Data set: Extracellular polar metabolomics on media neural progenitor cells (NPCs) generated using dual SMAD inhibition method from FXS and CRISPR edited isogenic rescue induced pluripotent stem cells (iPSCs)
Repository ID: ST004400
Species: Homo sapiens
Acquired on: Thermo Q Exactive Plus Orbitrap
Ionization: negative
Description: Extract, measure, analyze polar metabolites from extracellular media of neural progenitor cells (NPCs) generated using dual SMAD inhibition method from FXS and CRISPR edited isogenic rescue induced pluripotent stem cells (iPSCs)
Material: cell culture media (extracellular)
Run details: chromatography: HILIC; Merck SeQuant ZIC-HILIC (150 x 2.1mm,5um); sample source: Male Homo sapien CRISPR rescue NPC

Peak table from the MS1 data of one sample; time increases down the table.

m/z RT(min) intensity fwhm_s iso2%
100.998 0.13 6.7e4 9 -
131.034 0.16 7.0e5 6 -
126.030 0.16 6.8e4 12 -
169.061 0.16 5.6e4 9 -
205.050 0.20 5.7e4 6 -
154.959 0.20 5.6e4 10 -
156.056 0.25 3.0e5 13 -
155.035 0.25 1.9e5 16 -
190.061 0.25 1.0e5 17 -
215.068 0.25 9.9e4 9 -
174.041 0.25 8.8e4 17 -
219.088 0.25 7.9e4 7 -
238.084 0.25 7.1e4 10 -
180.041 0.25 5.8e4 9 -
115.029 0.28 1.4e5 12 -
172.051 0.28 1.2e5 16 -
197.082 0.28 1.1e5 14 -
135.038 0.28 1.0e5 17 -
206.068 0.28 8.7e4 16 -
186.041 0.28 6.8e4 10 -
255.088 0.28 6.1e4 4 -
208.062 0.28 6.0e4 6 -
76.003 0.32 4.4e5 14 -
110.043 0.32 2.4e5 10 -
147.030 0.32 2.2e5 13 -
151.061 0.32 2.1e5 17 -
100.998 0.32 1.9e5 7 -
108.032 0.32 1.3e5 25 -
79.029 0.32 1.3e5 7 -
170.046 0.32 1.3e5 12 -
220.084 0.32 1.1e5 3 -
187.073 0.32 1.1e5 19 -
154.061 0.32 1.1e5 23 -
217.073 0.32 1.1e5 12 -
122.054 0.32 1.0e5 13 -
189.041 0.32 1.0e5 127 -
139.014 0.32 8.2e4 39 -
93.027 0.32 8.1e4 7 -
107.060 0.32 8.0e4 10 -
122.043 0.32 6.0e4 10 -
122.060 0.32 5.6e4 13 -
94.003 0.35 3.9e5 7 -
116.024 0.35 3.6e5 12 -
120.019 0.35 3.1e5 13 -
97.039 0.35 3.1e5 12 -
158.071 0.35 2.3e5 17 -
115.050 0.35 2.0e5 9 -
104.024 0.35 2.0e5 13 -
94.040 0.35 1.5e5 7 -
137.046 0.35 1.2e5 14 -
201.089 0.35 1.2e5 19 -
93.044 0.35 1.1e5 19 -
123.030 0.35 1.1e5 6 -
144.019 0.35 9.8e4 22 -
207.088 0.35 9.5e4 9 -
197.057 0.35 9.4e4 10 -
146.046 0.35 9.2e4 7 -
149.082 0.35 9.2e4 16 -
125.071 0.35 9.1e4 35 -
215.093 0.35 9.0e4 17 -
187.081 0.35 8.9e4 12 -
187.098 0.35 8.8e4 25 -
164.065 0.35 7.9e4 10 -
151.070 0.35 7.4e4 9 -
114.935 0.35 6.0e4 13 -
168.041 0.35 5.9e4 10 -
163.070 0.35 5.8e4 7 -
116.958 0.37 6.6e4 13 -
150.055 0.40 6.5e4 19 -
94.982 0.40 6.2e4 7 -
111.044 0.42 6.1e4 13 -
118.917 0.44 6.4e4 13 -
127.003 0.44 6.3e4 17 -
154.086 0.47 9.1e4 117 -
217.073 0.49 1.1e5 6 -
215.093 0.49 1.1e5 6 -
119.043 0.49 9.7e4 26 -
192.077 0.49 7.6e4 14 -
92.974 0.49 7.3e4 10 -
235.953 0.49 6.7e4 19 -
219.088 0.49 6.1e4 10 -
168.049 0.52 7.7e4 40 -
123.901 0.52 7.5e4 75 -
95.984 0.52 7.0e4 10 -
170.081 0.56 6.1e4 10 -
121.028 0.59 1.7e5 23 -
127.039 0.59 6.2e4 13 -
220.887 0.59 6.0e4 9 -
126.027 0.61 7.4e4 38 -
106.043 0.61 7.4e4 12 -
179.034 0.61 6.8e4 10 -
149.993 0.64 6.9e4 46 -
94.976 0.66 7.7e4 20 -
218.104 0.68 1.1e5 19 -
180.077 0.68 1.0e5 13 -
201.089 0.68 9.8e4 14 -
95.060 0.68 9.7e4 22 -
135.038 0.68 8.0e4 22 -
149.071 0.68 7.8e4 35 -
153.066 0.68 6.9e4 39 -
160.070 0.68 6.5e4 7 -
187.081 0.68 6.4e4 10 -
186.041 0.68 6.0e4 12 -
115.014 0.71 1.5e5 23 -
149.054 0.71 8.3e4 36 -
204.052 0.71 7.8e4 19 -
122.054 0.71 7.2e4 17 -
151.070 0.71 6.4e4 7 -
124.059 0.71 6.4e4 10 -
174.041 0.71 6.4e4 10 -
215.057 0.71 6.1e4 6 -
92.013 0.71 5.9e4 12 -
164.057 0.71 5.6e4 7 -
95.984 0.73 7.5e4 16 -
94.982 0.73 7.2e4 7 -
114.935 0.73 6.8e4 13 -
137.054 0.73 6.8e4 10 -
149.082 0.73 6.6e4 19 -
179.034 0.73 6.6e4 10 -
76.003 0.76 3.6e5 19 -
155.045 0.76 9.1e4 38 -
73.016 0.76 8.9e4 36 -
168.041 0.76 7.0e4 10 -
175.025 0.76 5.9e4 7 -
164.115 0.76 5.8e4 7 -
164.065 0.76 5.5e4 6 -
84.044 0.78 7.2e4 17 -
112.003 0.78 7.0e4 16 -
190.062 0.81 8.2e4 38 -
127.003 0.81 6.3e4 33 -
181.061 0.81 5.8e4 19 -
143.070 0.81 5.7e4 26 -
100.998 0.83 2.1e5 13 -
104.024 0.83 1.8e5 19 -
123.030 0.83 9.9e4 14 -
187.073 0.83 9.8e4 19 -
106.043 0.83 9.7e4 6 -
197.082 0.83 9.2e4 17 -
126.030 0.83 8.9e4 30 -
154.061 0.83 8.9e4 14 -
141.029 0.83 8.8e4 33 -
157.086 0.83 8.5e4 105 -
192.077 0.83 7.8e4 9 -
122.054 0.83 7.0e4 6 -
187.081 0.83 7.0e4 6 -
130.929 0.83 6.8e4 17 -
207.088 0.83 6.7e4 16 -
138.055 0.83 6.4e4 13 -
107.060 0.83 6.3e4 6 -
238.085 0.83 6.1e4 4 -
85.039 0.83 6.1e4 6 -
206.046 0.83 5.5e4 12 -
139.039 0.88 7.5e4 39 -
215.093 0.88 6.0e4 9 -
123.066 0.90 9.6e4 6 -
154.050 0.90 6.1e4 7 -
221.104 0.90 5.8e4 4 -
220.084 0.90 5.7e4 10 -
140.071 0.93 5.6e4 10 -
134.972 0.97 7.5e4 69 -
175.025 0.97 6.1e4 10 -
96.968 1.00 7.8e4 39 -
179.034 1.00 5.5e4 17 -
158.054 1.05 8.1e4 17 -
123.030 1.05 6.4e4 12 -
125.071 1.05 5.7e4 9 -
115.029 1.07 9.8e4 17 -
100.998 1.07 9.2e4 9 -
92.032 1.07 7.7e4 12 -
144.019 1.07 7.0e4 10 -
121.059 1.07 6.9e4 13 -
76.987 1.07 5.9e4 13 -
139.014 1.07 5.5e4 19 -
218.104 1.09 1.0e5 12 -
215.093 1.09 8.4e4 9 -
122.054 1.09 7.3e4 14 -
149.071 1.09 7.0e4 6 -
197.083 1.09 7.0e4 7 -
181.051 1.09 6.0e4 16 -
138.055 1.09 5.9e4 16 -
221.068 1.09 5.5e4 4 -
94.976 1.14 6.9e4 10 -
170.081 1.17 8.2e4 20 -
103.002 1.17 8.1e4 26 -
139.974 1.19 8.5e4 33 -
94.982 1.19 7.5e4 12 -
80.010 1.21 5.5e4 14 -
127.039 1.24 8.4e4 98 -
130.929 1.26 6.4e4 14 -
103.998 1.26 6.4e4 38 -
149.994 1.29 7.7e4 9 -
149.071 1.29 6.3e4 12 -
90.970 1.33 5.6e4 23 -
104.024 1.36 1.3e5 16 -
121.059 1.36 7.6e4 13 -
154.061 1.36 7.5e4 19 -
123.030 1.36 7.1e4 9 -
204.052 1.36 6.4e4 27 -
146.046 1.36 6.2e4 17 -
94.003 1.38 2.5e5 13 -
